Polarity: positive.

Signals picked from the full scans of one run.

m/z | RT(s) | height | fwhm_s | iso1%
135.957 | 4 | 7.1e0 | 2 | -
303.898 | 5 | 6.1e0 | 4 | -
155.010 | 6 | 2.2e1 | 3 | -
139.027 | 6 | 5.1e0 | 3 | -
186.959 | 7 | 1.9e1 | 7 | -
145.945 | 8 | 1.7e1 | 4 | -
126.962 | 8 | 4.1e0 | 3 | -
142.965 | 8 | 2.2e1 | 7 | -
303.888 | 9 | 6.1e0 | 4 | -
140.973 | 9 | 6.1e0 | 4 | -
112.961 | 10 | 8.1e0 | 9 | -
117.939 | 10 | 1.6e1 | 5 | -
111.971 | 10 | 5.1e0 | 4 | -
130.014 | 11 | 4.1e0 | 5 | -
128.958 | 11 | 2.3e1 | 8 | -
186.964 | 12 | 1.7e1 | 7 | -
130.972 | 12 | 3.6e1 | 8 | -
139.023 | 12 | 5.1e0 | 2 | -
107.072 | 14 | 4.1e0 | 4 | -
155.006 | 15 | 2.5e1 | 8 | -
186.957 | 17 | 1.9e1 | 8 | -
142.969 | 17 | 1.5e1 | 5 | -
107.068 | 17 | 5.1e0 | 4 | -
135.946 | 18 | 1.0e1 | 3 | -
128.956 | 18 | 2.4e1 | 3 | -
143.964 | 18 | 2.0e1 | 13 | -
107.961 | 18 | 6.2e0 | 6 | -
102.101 | 19 | 1.6e1 | 4 | -
100.937 | 19 | 4.3e0 | 4 | -
155.010 | 20 | 1.6e1 | 5 | -
185.988 | 20 | 1.2e1 | 4 | -
182.974 | 20 | 7.1e0 | 6 | -
128.951 | 21 | 1.6e1 | 5 | -
114.978 | 21 | 6.6e0 | 5 | -
139.972 | 21 | 1.7e1 | 7 | -
281.063 | 22 | 6.1e0 | 5 | -
130.971 | 23 | 2.3e1 | 18 | -
258.891 | 24 | 8.1e0 | 4 | -
102.095 | 26 | 1.9e1 | 11 | -
186.962 | 27 | 1.3e1 | 5 | -
154.969 | 27 | 5.9e0 | 5 | -
118.948 | 27 | 1.1e1 | 9 | -
105.960 | 27 | 4.1e0 | 3 | -
131.968 | 28 | 4.1e0 | 4 | -
241.899 | 28 | 6.1e0 | 4 | -
158.966 | 29 | 4.1e1 | 15 | -
139.966 | 29 | 1.2e1 | 3 | -
262.878 | 30 | 4.7e0 | 6 | -
114.977 | 31 | 6.1e0 | 3 | -
113.970 | 32 | 3.8e1 | 6 | -
117.938 | 32 | 1.5e1 | 12 | -
195.916 | 32 | 5.1e0 | 10 | -
107.963 | 32 | 4.1e0 | 6 | -
145.942 | 34 | 2.2e1 | 4 | -
111.983 | 35 | 7.1e0 | 3 | -
303.906 | 35 | 5.1e0 | 4 | -
155.005 | 36 | 1.9e1 | 6 | -
130.972 | 36 | 2.2e1 | 7 | -
145.935 | 36 | 1.5e1 | 7 | -
115.980 | 36 | 4.1e0 | 4 | -
128.954 | 37 | 2.2e1 | 6 | -
111.987 | 37 | 5.1e0 | 3 | -
163.944 | 38 | 6.0e0 | 4 | -
112.964 | 39 | 9.1e0 | 5 | -
118.944 | 39 | 1.1e1 | 4 | -
155.010 | 40 | 2.0e1 | 3 | -
143.963 | 40 | 1.8e1 | 6 | -
102.095 | 40 | 1.7e1 | 10 | -
145.932 | 40 | 1.4e1 | 3 | -
555.860 | 42 | 3.9e1 | 3 | -
411.931 | 42 | 3.8e1 | 3 | -
263.944 | 42 | 2.8e1 | 4 | -
101.032 | 42 | 8.0e0 | 2 | -
441.882 | 43 | 4.2e1 | 3 | -
147.056 | 43 | 4.0e1 | 4 | -
100.029 | 43 | 3.7e1 | 4 | -
612.887 | 43 | 3.3e1 | 3 | -
445.851 | 43 | 3.3e1 | 3 | -
171.072 | 43 | 3.2e1 | 4 | -
702.794 | 43 | 3.0e1 | 3 | -
610.895 | 43 | 2.7e1 | 4 | -
185.969 | 43 | 2.3e1 | 4 | -
189.102 | 43 | 2.3e1 | 4 | -
149.960 | 43 | 2.2e1 | 4 | -
110.269 | 43 | 1.9e1 | 3 | -
274.981 | 43 | 1.8e1 | 4 | -
453.898 | 43 | 1.7e1 | 3 | -
811.848 | 43 | 7.7e0 | 3 | -
105.006 | 43 | 2.6e1 | 4 | -
654.857 | 43 | 7.1e0 | 3 | -
124.051 | 44 | 1.4e1 | 2 | -
267.935 | 44 | 1.4e1 | 3 | -
1158.491 | 46 | 3.3e1 | 4 | -
360.836 | 47 | 4.1e1 | 3 | -
1304.398 | 48 | 4.2e1 | 2 | -
996.515 | 48 | 3.8e1 | 2 | -
176.893 | 50 | 3.0e1 | 3 | -
120.070 | 51 | 3.3e1 | 4 | -
560.204 | 51 | 1.6e1 | 4 | -
118.088 | 52 | 3.2e1 | 3 | -
113.004 | 52 | 1.4e1 | 3 | -
158.922 | 53 | 1.1e1 | 3 | -
199.041 | 54 | 9.8e0 | 4 | -
114.976 | 54 | 7.1e0 | 3 | -
143.037 | 56 | 1.1e1 | 5 | -
491.193 | 56 | 3.7e1 | 3 | -
109.031 | 56 | 3.6e1 | 3 | -
204.096 | 56 | 2.0e1 | 5 | -
120.068 | 56 | 1.5e1 | 4 | -
720.076 | 57 | 4.2e1 | 2 | -
696.227 | 57 | 3.8e1 | 3 | -
1049.340 | 57 | 2.8e1 | 3 | -
776.108 | 57 | 3.0e1 | 5 | -
370.082 | 57 | 2.6e1 | 4 | -
115.043 | 57 | 2.4e1 | 5 | -
837.134 | 58 | 3.9e1 | 5 | -
134.047 | 58 | 2.6e1 | 5 | -
859.120 | 58 | 4.3e1 | 5 | -
553.064 | 59 | 2.2e1 | 2 | -
265.019 | 59 | 3.2e1 | 4 | -
463.065 | 60 | 1.7e1 | 3 | -
500.125 | 60 | 5.0e0 | 4 | -
174.893 | 61 | 1.2e1 | 4 | -
202.953 | 62 | 8.1e0 | 8 | -
159.953 | 62 | 1.5e1 | 7 | -
230.996 | 62 | 1.3e1 | 6 | -
134.048 | 62 | 1.1e1 | 3 | -
157.020 | 63 | 2.4e1 | 7 | -
396.037 | 63 | 2.4e1 | 5 | -
127.038 | 63 | 1.4e1 | 4 | -
158.963 | 63 | 1.2e1 | 3 | -
102.096 | 63 | 1.6e1 | 14 | -
114.977 | 63 | 4.1e0 | 4 | -
116.044 | 64 | 5.1e0 | 3 | -
185.013 | 65 | 1.6e1 | 4 | -
145.042 | 65 | 7.1e0 | 4 | -
383.091 | 65 | 2.9e1 | 5 | -
205.956 | 65 | 2.6e1 | 11 | -
102.092 | 65 | 1.3e1 | 17 | -
277.045 | 66 | 2.7e1 | 5 | -
128.965 | 66 | 6.7e0 | 3 | -
107.073 | 66 | 6.1e0 | 5 | -
127.041 | 66 | 1.0e1 | 7 | -
324.981 | 66 | 9.1e0 | 3 | -
161.051 | 66 | 7.1e0 | 4 | -
141.961 | 67 | 2.6e1 | 3 | -
348.079 | 67 | 2.3e1 | 4 | -
157.016 | 67 | 2.1e1 | 10 | -
275.989 | 67 | 1.7e1 | 3 | -
177.958 | 67 | 9.9e0 | 6 | -
203.022 | 68 | 4.1e0 | 3 | -
643.182 | 68 | 1.0e1 | 4 | -
185.947 | 68 | 6.1e0 | 3 | -
277.039 | 69 | 3.9e1 | 4 | -
363.005 | 69 | 2.2e1 | 5 | -
130.055 | 70 | 3.0e1 | 8 | -
123.057 | 70 | 7.1e0 | 6 | -
115.044 | 71 | 1.7e1 | 3 | -
259.969 | 71 | 1.3e1 | 5 | -
148.065 | 72 | 2.2e1 | 3 | -
158.966 | 72 | 2.0e1 | 3 | -
110.010 | 73 | 5.1e0 | 6 | -
130.972 | 74 | 1.2e1 | 10 | -
107.073 | 74 | 4.1e0 | 4 | -
158.970 | 74 | 2.3e1 | 7 | -
152.060 | 76 | 2.7e1 | 4 | -
365.100 | 76 | 1.1e1 | 4 | -
139.028 | 77 | 8.0e0 | 3 | -
189.044 | 78 | 1.4e1 | 6 | -
101.023 | 78 | 7.7e0 | 7 | -
136.069 | 79 | 3.1e1 | 3 | -
308.095 | 79 | 2.1e1 | 4 | -
171.034 | 79 | 5.1e0 | 3 | -
129.020 | 79 | 1.1e1 | 5 | -
116.068 | 79 | 4.1e0 | 4 | -
161.098 | 80 | 3.4e1 | 5 | -
142.967 | 80 | 7.1e0 | 7 | -
114.980 | 80 | 7.1e0 | 4 | -
135.951 | 80 | 5.1e0 | 6 | -
124.041 | 81 | 1.1e1 | 4 | -
349.953 | 81 | 8.1e0 | 3 | -
158.964 | 81 | 2.2e1 | 5 | -
227.014 | 81 | 1.2e1 | 4 | -
148.064 | 81 | 1.2e1 | 6 | -
126.954 | 82 | 4.4e0 | 5 | -
130.974 | 83 | 1.8e1 | 5 | -
127.044 | 83 | 8.1e0 | 5 | -
107.956 | 83 | 4.1e0 | 5 | -
133.066 | 83 | 7.7e0 | 4 | -
102.099 | 84 | 1.8e1 | 3 | -
396.052 | 84 | 5.1e0 | 4 | -
166.056 | 84 | 5.1e0 | 4 | -
104.110 | 85 | 1.9e1 | 9 | -
269.974 | 85 | 1.6e1 | 4 | -
135.954 | 85 | 4.1e0 | 4 | -
221.062 | 85 | 4.1e0 | 5 | -
129.016 | 86 | 9.1e0 | 4 | -
143.960 | 86 | 1.5e1 | 5 | -
145.046 | 87 | 6.1e0 | 5 | -
461.976 | 88 | 3.6e1 | 3 | -
158.968 | 88 | 1.7e1 | 3 | -
118.093 | 88 | 1.4e1 | 3 | -
125.026 | 88 | 4.2e1 | 5 | -
463.997 | 89 | 2.2e1 | 3 | -
102.094 | 89 | 2.0e1 | 5 | -
130.049 | 89 | 2.3e1 | 4 | -
147.089 | 89 | 7.0e0 | 4 | -
673.189 | 90 | 3.3e1 | 2 | -
175.028 | 90 | 3.0e1 | 5 | -
189.128 | 90 | 2.0e1 | 3 | -
187.114 | 90 | 1.8e1 | 4 | -
446.978 | 90 | 1.4e1 | 4 | -
436.993 | 90 | 1.3e1 | 4 | -
189.051 | 90 | 1.0e1 | 4 | -
158.041 | 90 | 6.2e0 | 5 | -
147.030 | 90 | 3.4e1 | 3 | -
406.152 | 90 | 2.1e1 | 3 | -
391.980 | 90 | 2.1e1 | 4 | -
322.594 | 90 | 1.8e1 | 7 | -
201.961 | 91 | 3.1e1 | 6 | -
335.951 | 91 | 2.8e1 | 5 | -
140.014 | 91 | 1.0e1 | 5 | -
451.991 | 92 | 1.0e1 | 3 | -
229.160 | 92 | 2.9e1 | 3 | -
182.978 | 92 | 9.1e0 | 5 | -
143.957 | 92 | 9.1e0 | 4 | -
102.127 | 92 | 6.1e0 | 6 | -
134.046 | 93 | 4.1e0 | 6 | -
149.953 | 94 | 6.1e0 | 3 | -
133.063 | 94 | 4.6e0 | 5 | -
113.965 | 94 | 2.7e1 | 7 | -
130.971 | 94 | 2.1e1 | 12 | -
141.011 | 94 | 8.1e0 | 6 | -
128.958 | 95 | 1.6e1 | 7 | -
102.092 | 96 | 1.8e1 | 9 | -
111.011 | 96 | 6.1e0 | 6 | -
155.997 | 96 | 4.1e0 | 7 | -
127.047 | 96 | 5.1e0 | 3 | -
396.014 | 96 | 4.1e0 | 3 | -
152.072 | 97 | 4.1e0 | 5 | -
113.969 | 97 | 3.6e1 | 12 | -
228.976 | 98 | 2.1e1 | 5 | -
114.974 | 98 | 1.1e1 | 4 | -
117.936 | 98 | 8.1e0 | 5 | -
281.052 | 98 | 6.1e0 | 4 | -
155.997 | 98 | 4.1e0 | 7 | -
155.004 | 99 | 1.6e1 | 3 | -
166.070 | 99 | 1.4e1 | 4 | -
323.087 | 99 | 8.1e0 | 4 | -
158.968 | 100 | 3.0e1 | 16 | -
182.084 | 100 | 1.6e1 | 5 | -
186.963 | 100 | 1.3e1 | 4 | -
643.177 | 100 | 1.2e1 | 5 | -
127.039 | 101 | 1.0e1 | 4 | -
514.119 | 101 | 6.1e0 | 6 | -
155.009 | 102 | 2.3e1 | 5 | -
185.951 | 102 | 1.2e1 | 4 | -
179.070 | 102 | 4.1e0 | 6 | -
121.070 | 103 | 1.7e1 | 3 | -
157.021 | 103 | 1.1e1 | 3 | -
229.963 | 103 | 4.4e0 | 4 | -
143.962 | 104 | 1.2e1 | 11 | -
107.075 | 104 | 6.1e0 | 12 | -
143.968 | 105 | 1.8e1 | 5 | -
155.003 | 105 | 1.5e1 | 4 | -
139.968 | 105 | 7.1e0 | 5 | -
127.043 | 106 | 4.1e0 | 6 | -
166.059 | 106 | 7.4e0 | 4 | -
223.060 | 106 | 6.1e0 | 4 | -
128.035 | 106 | 5.1e0 | 4 | -
281.077 | 107 | 4.1e0 | 3 | -
117.938 | 107 | 1.5e1 | 6 | -
186.965 | 107 | 1.4e1 | 5 | -
102.096 | 108 | 1.9e1 | 11 | -
179.076 | 108 | 4.1e0 | 5 | -
113.965 | 108 | 2.9e1 | 4 | -
130.054 | 109 | 2.9e1 | 3 | -
155.001 | 109 | 2.1e1 | 6 | -
145.935 | 109 | 1.0e1 | 5 | -
130.969 | 110 | 2.1e1 | 4 | -
102.130 | 110 | 8.1e0 | 4 | -
193.936 | 110 | 7.1e0 | 4 | -
297.091 | 110 | 6.1e0 | 7 | -
158.964 | 111 | 2.8e1 | 9 | -
169.022 | 111 | 7.1e0 | 6 | -
229.159 | 112 | 3.6e1 | 5 | -
242.572 | 112 | 5.1e0 | 4 | -
128.952 | 112 | 1.8e1 | 6 | -
299.074 | 113 | 1.0e1 | 4 | -
119.055 | 113 | 3.8e1 | 3 | -
104.108 | 113 | 4.1e0 | 5 | -
241.158 | 114 | 2.4e1 | 8 | -
219.136 | 114 | 2.4e1 | 3 | -
185.994 | 114 | 1.2e1 | 4 | -
171.043 | 114 | 4.1e0 | 4 | -
269.165 | 114 | 3.0e1 | 4 | -
129.954 | 116 | 4.1e0 | 3 | -
158.016 | 117 | 1.0e1 | 5 | -
135.949 | 117 | 4.1e0 | 3 | -
643.170 | 118 | 5.1e0 | 3 | -
114.975 | 119 | 1.1e1 | 3 | -
242.165 | 120 | 5.1e0 | 5 | -
219.141 | 120 | 2.4e1 | 3 | -
186.960 | 121 | 1.3e1 | 11 | -
117.961 | 121 | 4.1e0 | 3 | -
102.094 | 122 | 2.2e1 | 5 | -
322.085 | 122 | 8.1e0 | 6 | -
116.074 | 123 | 1.6e1 | 5 | -
288.214 | 123 | 1.4e1 | 4 | -
111.025 | 123 | 1.0e1 | 4 | -
115.968 | 125 | 9.1e0 | 5 | -
182.996 | 125 | 8.1e0 | 3 | -
143.957 | 126 | 1.1e1 | 4 | -
242.161 | 126 | 5.1e0 | 6 | -
334.167 | 128 | 2.8e1 | 3 | -
182.969 | 128 | 8.1e0 | 5 | -
107.082 | 128 | 5.1e0 | 3 | -
128.955 | 128 | 3.6e1 | 7 | -
124.958 | 129 | 4.1e0 | 3 | -
139.032 | 129 | 7.1e0 | 3 | -
115.964 | 130 | 1.1e1 | 2 | -
110.024 | 130 | 5.1e0 | 3 | -
149.952 | 131 | 4.1e0 | 7 | -
111.987 | 132 | 6.2e0 | 3 | -
143.038 | 133 | 5.1e0 | 5 | -
139.963 | 133 | 6.1e0 | 3 | -
110.021 | 133 | 4.1e0 | 2 | -
186.962 | 134 | 1.8e1 | 7 | -
158.007 | 134 | 1.1e1 | 6 | -
112.958 | 134 | 5.1e0 | 2 | -
132.103 | 135 | 4.1e0 | 3 | -
115.966 | 136 | 1.0e1 | 4 | -
203.144 | 136 | 3.5e1 | 3 | -
143.962 | 136 | 1.2e1 | 6 | -
130.969 | 137 | 3.8e1 | 13 | -
111.028 | 137 | 8.7e0 | 2 | -
110.017 | 138 | 6.1e0 | 4 | -
132.098 | 139 | 5.1e0 | 3 | -
149.959 | 139 | 5.1e0 | 3 | -
145.930 | 140 | 5.1e0 | 4 | -
189.129 | 140 | 2.0e1 | 2 | -
155.008 | 141 | 2.4e1 | 7 | -
130.973 | 142 | 3.5e1 | 10 | -
128.957 | 142 | 3.1e1 | 22 | -
139.036 | 142 | 1.5e1 | 4 | -
114.974 | 143 | 8.1e0 | 3 | -
102.022 | 144 | 5.1e0 | 6 | -
131.966 | 144 | 4.1e0 | 4 | -
107.072 | 145 | 5.1e0 | 4 | -
110.025 | 145 | 5.1e0 | 7 | -
143.965 | 146 | 8.1e0 | 7 | -
145.936 | 147 | 1.4e1 | 2 | -
157.052 | 147 | 4.1e0 | 3 | -
111.982 | 149 | 6.1e0 | 8 | -
115.964 | 149 | 9.1e0 | 3 | -
110.018 | 149 | 6.1e0 | 7 | -
114.980 | 150 | 1.2e1 | 5 | -
112.016 | 150 | 1.0e1 | 7 | -
117.936 | 150 | 9.1e0 | 6 | -
215.142 | 150 | 8.1e0 | 4 | -
116.076 | 150 | 6.1e0 | 3 | -
140.997 | 152 | 5.1e0 | 3 | -
175.043 | 153 | 4.1e0 | 5 | -
103.059 | 154 | 2.6e1 | 3 | -
112.961 | 155 | 1.2e1 | 7 | -
137.064 | 156 | 1.2e1 | 3 | -
117.937 | 156 | 5.1e0 | 3 | -
130.971 | 156 | 2.8e1 | 5 | -
130.020 | 156 | 6.1e0 | 4 | -
368.105 | 157 | 1.8e1 | 3 | -
114.973 | 157 | 1.2e1 | 7 | -
112.021 | 157 | 6.1e0 | 6 | -
130.974 | 157 | 1.8e1 | 6 | -
186.956 | 157 | 1.4e1 | 4 | -
156.967 | 157 | 4.1e0 | 5 | -
112.967 | 159 | 5.7e0 | 3 | -
107.067 | 160 | 6.1e0 | 5 | -
102.095 | 160 | 2.6e1 | 11 | -
258.878 | 160 | 4.1e0 | 3 | -
102.099 | 161 | 1.5e1 | 6 | -
155.004 | 162 | 2.6e1 | 6 | -
145.933 | 162 | 1.2e1 | 7 | -
169.985 | 162 | 5.4e0 | 9 | -
344.196 | 162 | 3.9e0 | 4 | -
185.984 | 163 | 1.2e1 | 5 | -
308.109 | 163 | 1.2e1 | 6 | -
128.959 | 164 | 3.8e1 | 5 | -
235.119 | 164 | 4.1e0 | 4 | -
186.961 | 165 | 1.9e1 | 6 | -
115.969 | 165 | 8.1e0 | 3 | -
121.125 | 165 | 4.1e0 | 4 | -
112.962 | 165 | 1.1e1 | 5 | -
114.973 | 166 | 8.0e0 | 8 | -
111.022 | 167 | 1.9e1 | 17 | -
130.009 | 167 | 4.5e0 | 5 | -
172.008 | 167 | 4.1e0 | 4 | -
158.006 | 168 | 1.0e1 | 6 | -
111.978 | 168 | 7.8e0 | 4 | -
158.011 | 170 | 1.3e1 | 4 | -
149.958 | 170 | 7.6e0 | 7 | -
